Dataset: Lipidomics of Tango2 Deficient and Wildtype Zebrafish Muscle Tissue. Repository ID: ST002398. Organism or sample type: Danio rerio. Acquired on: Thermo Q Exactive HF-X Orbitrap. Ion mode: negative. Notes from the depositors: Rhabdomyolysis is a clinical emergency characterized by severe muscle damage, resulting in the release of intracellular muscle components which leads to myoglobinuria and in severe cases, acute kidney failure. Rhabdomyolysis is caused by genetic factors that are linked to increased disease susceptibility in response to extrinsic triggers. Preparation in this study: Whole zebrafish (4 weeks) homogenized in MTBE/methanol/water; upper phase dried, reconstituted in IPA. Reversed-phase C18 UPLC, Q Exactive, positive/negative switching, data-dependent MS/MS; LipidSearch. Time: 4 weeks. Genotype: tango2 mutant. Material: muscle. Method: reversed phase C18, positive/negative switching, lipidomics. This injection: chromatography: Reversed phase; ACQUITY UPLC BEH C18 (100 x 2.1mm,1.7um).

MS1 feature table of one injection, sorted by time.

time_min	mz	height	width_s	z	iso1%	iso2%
1.24	529.3041	5.3e5	21	-	-	-
1.24	663.3615	5.3e5	14	-	-	-
1.24	697.3987	5.3e5	10	-	-	-
1.24	665.3775	5.2e5	15	-	-	-
1.24	401.2186	5.2e5	16	-	-	-
1.24	623.3670	5.2e5	11	-	-	-
1.24	435.2243	5.2e5	14	-	-	-
1.24	669.3369	5.1e5	15	-	-	-
1.24	695.3878	5.0e5	12	-	-	-
1.24	665.3037	5.0e5	12	-	-	-
1.24	633.3155	4.9e5	16	-	-	-
1.24	463.2557	4.9e5	15	-	-	-
1.24	255.1062	4.9e5	10	-	-	-
1.24	755.4100	4.9e5	14	-	-	-
1.24	427.2343	4.7e5	14	-	-	-
1.24	681.3721	4.7e5	11	-	-	-
1.24	575.2726	4.6e5	14	-	-	-
1.24	285.1346	4.6e5	15	-	-	-
1.24	753.3938	4.4e5	12	-	-	-
1.24	471.2242	4.2e5	10	-	-	-
1.24	667.3570	4.1e5	15	-	-	-
1.24	679.3568	4.1e5	14	-	-	-
1.24	735.3463	4.1e5	10	-	-	-
1.24	561.2362	4.1e5	15	-	-	-
1.24	361.1510	4.0e5	12	-	-	-
1.24	735.4194	4.0e5	11	-	-	-
1.24	705.3355	4.0e5	11	-	-	-
1.24	723.3827	3.9e5	15	-	-	-
1.24	635.2927	3.9e5	8	-	-	-
1.24	547.2398	3.9e5	7	-	-	-
1.24	723.3461	3.8e5	14	-	-	-
1.24	383.1718	3.7e5	11	-	-	-
1.24	679.3920	3.7e5	14	-	-	-
1.24	417.1775	3.7e5	14	-	-	-
1.24	683.3875	3.5e5	11	-	-	-
1.24	707.3517	3.5e5	11	-	-	-
1.24	427.1975	3.4e5	8	-	-	-
1.24	573.2935	3.4e5	14	-	-	-
1.24	691.3564	3.3e5	11	-	-	-
1.24	647.3665	3.3e5	11	-	-	-
1.24	677.3414	3.1e5	14	-	-	-
1.24	783.4048	3.1e5	7	-	-	-
1.26	505.2667	1.3e6	14	1	35	-
1.26	387.2037	1.2e6	15	-	-	-
1.26	415.2349	1.1e6	14	-	-	-
1.26	543.2255	8.4e5	14	-	-	-
1.26	503.2512	7.8e5	14	-	-	-
1.26	577.2883	7.6e5	15	-	-	-
1.26	551.3087	7.5e5	12	-	-	-
1.26	359.1719	7.4e5	15	-	-	-
1.26	375.2034	7.3e5	14	-	-	-
1.26	519.2823	7.1e5	15	-	-	-
1.26	623.3305	6.9e5	12	-	-	-
1.26	503.2875	6.8e5	14	-	-	-
1.26	593.3194	6.6e5	14	-	-	-
1.26	607.3353	6.6e5	14	-	-	-
1.26	433.2454	6.5e5	15	-	-	-
1.26	561.2930	6.4e5	16	-	-	-
1.26	491.2873	6.3e5	12	-	-	-
1.26	473.2400	6.3e5	12	-	-	-
1.26	269.1397	6.1e5	17	-	-	-
1.26	621.3513	5.9e5	14	-	-	-
1.26	709.3664	5.6e5	15	-	-	-
1.26	437.2398	5.6e5	15	-	-	-
1.26	471.2975	5.5e5	13	-	-	-
1.26	567.3037	5.4e5	18	-	-	-
1.26	593.2836	5.2e5	14	-	-	-
1.26	547.2777	5.2e5	14	-	-	-
1.26	441.2512	5.1e5	18	-	-	-
1.26	443.2661	5.0e5	10	-	-	-
1.26	591.3408	4.8e5	15	-	-	-
1.26	491.2144	4.7e5	15	-	-	-
1.26	663.3246	4.6e5	15	-	-	-
1.26	549.3298	4.6e5	11	-	-	-
1.26	739.4153	4.6e5	11	-	-	-
1.26	647.2924	4.5e5	7	-	-	-
1.26	605.2827	4.4e5	12	-	-	-
1.26	435.1881	4.4e5	12	-	-	-
1.26	651.3610	4.3e5	11	-	-	-
1.26	537.2925	4.3e5	12	-	-	-
1.26	603.2666	4.3e5	8	-	-	-
1.26	663.3967	4.3e5	13	-	-	-
1.26	561.3297	4.1e5	11	-	-	-
1.26	647.3299	4.0e5	11	-	-	-
1.26	645.3878	3.9e5	11	-	-	-
1.26	529.2662	3.8e5	12	-	-	-
1.26	408.1965	3.8e5	11	-	-	-
1.26	609.3499	3.8e5	10	-	-	-
1.26	239.0927	3.8e5	10	-	-	-
1.26	515.2507	3.7e5	15	-	-	-
1.26	693.3370	3.7e5	15	-	-	-
1.26	571.3508	3.6e5	17	-	-	-
1.26	523.2400	3.6e5	10	-	-	-
1.26	451.2555	3.6e5	11	-	-	-
1.26	313.1296	3.5e5	10	-	-	-
1.26	457.2086	3.5e5	10	-	-	-
1.26	391.2349	3.5e5	10	-	-	-
1.26	735.3840	3.4e5	8	-	-	-
1.26	587.3097	3.4e5	15	-	-	-
1.26	535.3132	3.3e5	17	-	-	-
